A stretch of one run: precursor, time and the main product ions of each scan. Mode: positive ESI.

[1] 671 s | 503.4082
strong (>30%): 149.0227 85.1017 71.0863
medium (5-30%): 57.0709 57.0680 71.0823 99.1161
weak (<5%): 55.9266 167.0338 423.2970 55.9308 314.1985 113.1325 283.2232 190.0480 447.3373 191.1409 287.1223 199.1291 430.0723 353.9851 215.1047 136.0672 317.1729 193.1820 163.0388 255.0006 233.1017 102.9441 145.1400 62.9158 206.9482 246.9031 60.9728 84.1034 114.0407

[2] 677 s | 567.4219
strong (>30%): 567.4243
medium (5-30%): 63.0469
weak (<5%): 505.4207 549.4101 311.3133 327.2488 283.2813 283.2250 62.9341 282.2793 521.4203

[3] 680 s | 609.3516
strong (>30%): 609.3569
weak (<5%): 327.2484 283.2241 479.3360 565.3913 433.2953 283.2635 355.0692

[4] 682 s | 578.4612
strong (>30%): 257.1740 283.2239
medium (5-30%): 358.3127 327.2525 284.2284 243.1592 521.3384
weak (<5%): 287.1873 242.0015 543.5958 201.1328 217.8056 341.0089 379.3387 155.8790 126.0724 225.2488 149.1792 86.0473 365.2966 70.9598 53.9577

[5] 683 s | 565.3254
strong (>30%): 565.3309
weak (<5%): 62.9255 63.0359

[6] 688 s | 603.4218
strong (>30%): 603.4212
weak (<5%): 67.0462

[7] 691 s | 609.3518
strong (>30%): 609.3497
medium (5-30%): 371.2754
weak (<5%): 425.2832 327.2507 283.2253 353.2680 372.2835

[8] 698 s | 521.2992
strong (>30%): 521.3044
medium (5-30%): 283.2236 57.9223
weak (<5%): 57.9311 337.2361 465.2399 477.3940 282.2986 101.9838 165.1715 131.9969 249.8774 179.8468 119.0315 230.7842 123.0178 83.0445 121.0839 59.9261 174.0174

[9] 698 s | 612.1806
strong (>30%): 357.0665 355.0684 239.0940 356.0686 299.0606 301.0582 91.0554
medium (5-30%): 167.0547 241.0911 375.0767 285.0081 420.9919 240.0950 300.0607 287.0097 303.0189 373.0789 417.0323 114.0709 221.0834 305.0193 268.9767 149.0420 346.9735 286.0082 270.9751 374.0795 418.9931 288.9850 419.9932 168.0541 304.0185 169.0510 327.2493
weak (<5%): 91.0611 269.9787

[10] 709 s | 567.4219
strong (>30%): 567.4212
medium (5-30%): 63.0470
weak (<5%): 283.2821 311.3123 62.9385 282.2794 310.3054

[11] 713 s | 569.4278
strong (>30%): 569.4278
medium (5-30%): 568.4246
weak (<5%): 569.3173 569.3528 569.2689 569.5385 568.3484

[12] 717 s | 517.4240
strong (>30%): 149.0225 85.1007 284.2309 57.0699 71.0852 86.0556 430.0547 329.0913 264.7428 321.3237 111.1097 333.8355
medium (5-30%): 338.9339 50.9820 477.8966 331.2061 299.2200

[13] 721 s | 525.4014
strong (>30%): 525.4043
weak (<5%): 369.2604

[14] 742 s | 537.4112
strong (>30%): 537.4099 282.2781
medium (5-30%): 281.2941 299.3045

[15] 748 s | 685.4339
strong (>30%): 685.4324
weak (<5%): 685.3318 685.2862 685.2228

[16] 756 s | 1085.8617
strong (>30%): 554.4246 553.4207 555.4286
medium (5-30%): 511.5067 550.1315 116.0185 1082.7535 124.0361 509.2004 692.9330 222.2587 394.8821 955.5033 488.2809 233.7994 128.9734 690.8652 255.2055 86.0120 62.9088
weak (<5%): 61.0423 69.0141

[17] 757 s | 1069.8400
strong (>30%): 553.4202 539.4055
medium (5-30%): 371.2213 138.1838 286.2757 119.9954 62.0417 51.0460 529.3521 561.5777
weak (<5%): 625.8021 151.9296 396.0777 221.1767 69.0931

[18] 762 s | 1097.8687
strong (>30%): 567.4353 553.4200
medium (5-30%): 371.2173 385.2353
weak (<5%): 888.1793 965.2760 138.9660 183.9330 980.7532 367.2138 69.0508 114.9819 470.1407 615.4384 931.3395 96.8658 56.9270 197.8377 149.1231 199.8161 204.1704 976.3216 282.7944 96.0369

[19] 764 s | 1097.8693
strong (>30%): 567.4362 553.4206
medium (5-30%): 371.2185 385.2372 63.0482
weak (<5%): 1006.9106 534.5714 274.2849 674.7602 193.0418 355.9213 550.6268 268.1584 1066.1417 678.3987 573.7095 743.5471 1087.1035 619.5856 413.0399 71.0678 52.0320

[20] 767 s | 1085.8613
strong (>30%): 554.4237 553.4219 555.4249
medium (5-30%): 212.9890 730.4606 743.3915 440.1034 149.9941 141.1579 207.8247 149.1941 107.9245 246.8973 562.1713 394.6666 374.7302 216.8289 262.9257 207.8446

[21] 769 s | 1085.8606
strong (>30%): 554.4238 555.4252 553.4194
medium (5-30%): 527.7440 56.0285 212.7772 372.2246 1046.2656 534.1192 361.9013 467.4329 238.8329 898.5240 602.9144 841.2514 909.2578 157.0980 219.9104 61.9388 127.1260 56.0454 96.0337

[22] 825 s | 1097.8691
strong (>30%): 567.4360 553.4196
medium (5-30%): 371.2194 292.2439 1030.8110 162.0251 82.0075 75.0585 939.9103 636.9685 179.0637
weak (<5%): 58.9117 65.9523 548.2241 403.4062 218.0542 62.9916

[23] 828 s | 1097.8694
strong (>30%): 567.4348 553.4200
medium (5-30%): 840.8192 755.1747 58.0377 634.4302 929.6799 998.5844 52.9156 260.2666 371.2195 61.0271 252.7382 1045.6884 498.4723 460.0590 73.9065 105.1320 356.3987 99.0823

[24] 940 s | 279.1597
strong (>30%): 149.0231 219.1001 233.1157 261.1111 205.1207 191.1046 219.1372
medium (5-30%): 201.0904 173.0951 149.0945 167.0338 142.9074 81.9353 163.8803 233.0803 55.9143 76.9257 55.0557

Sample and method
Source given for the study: environmental samples
Instrument: Q Exactive
Study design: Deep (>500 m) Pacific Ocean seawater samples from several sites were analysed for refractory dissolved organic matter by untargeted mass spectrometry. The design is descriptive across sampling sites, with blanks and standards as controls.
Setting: GOSHIP cruise, Pacific, deep water (>500 m)
Material: deep seawater dissolved organic matter
Title: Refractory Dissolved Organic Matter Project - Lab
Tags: dissolved organic matter
